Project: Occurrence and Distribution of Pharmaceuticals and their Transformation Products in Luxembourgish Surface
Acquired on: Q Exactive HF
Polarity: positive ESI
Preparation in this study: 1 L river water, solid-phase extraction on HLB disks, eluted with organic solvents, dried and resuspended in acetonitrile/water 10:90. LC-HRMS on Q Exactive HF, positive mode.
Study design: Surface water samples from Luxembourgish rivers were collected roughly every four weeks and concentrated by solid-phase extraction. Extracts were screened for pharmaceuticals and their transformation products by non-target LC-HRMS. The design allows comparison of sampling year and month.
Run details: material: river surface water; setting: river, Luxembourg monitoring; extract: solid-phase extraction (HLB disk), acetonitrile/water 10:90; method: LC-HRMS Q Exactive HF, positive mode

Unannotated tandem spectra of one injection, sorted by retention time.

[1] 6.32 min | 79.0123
61.0109: 34
62.0187: 9
62.9901: 4
63.9979: 100

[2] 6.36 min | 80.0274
53.0388: 2
62.0103: 8
62.0142: 22
63.0181: 2
63.0220: 5
63.9979: 35
64.9974: 23
65.0012: 30
80.0247: 100

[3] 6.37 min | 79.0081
61.0109: 34
62.0187: 8
62.9901: 4
63.9979: 100

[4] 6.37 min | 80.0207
53.0388: 1
62.0103: 8
62.0142: 23
63.0181: 2
63.0220: 5
63.9979: 36
64.9974: 24
65.0012: 30
80.0215: 36
80.0247: 100

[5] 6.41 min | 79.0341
61.0109: 34
62.0187: 9
62.9901: 3
63.9979: 100

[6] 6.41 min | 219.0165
61.0109: 3
116.9664: 3
130.9821: 8
144.9977: 27
159.0134: 100
173.0292: 3
176.9699: 2
205.0011: 3
219.0168: 11

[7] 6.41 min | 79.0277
61.0108: 34
62.0187: 8
62.9901: 4
63.9979: 100

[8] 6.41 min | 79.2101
61.0108: 34
62.0187: 8
62.9901: 4
63.9979: 100

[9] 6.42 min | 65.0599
50.9431: 100
51.2768: 100
58.6551: 93

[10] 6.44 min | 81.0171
63.0067: 21
64.0145: 5
64.9859: 2
65.9937: 60
81.0172: 100

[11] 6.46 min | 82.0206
62.0142: 1
64.0100: 21
64.9859: 1
65.0179: 4
65.9938: 33
66.9971: 27
67.0418: 1
80.0577: 2
82.0206: 100

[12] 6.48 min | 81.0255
63.0066: 37
64.0145: 8
64.9859: 4
65.9937: 100
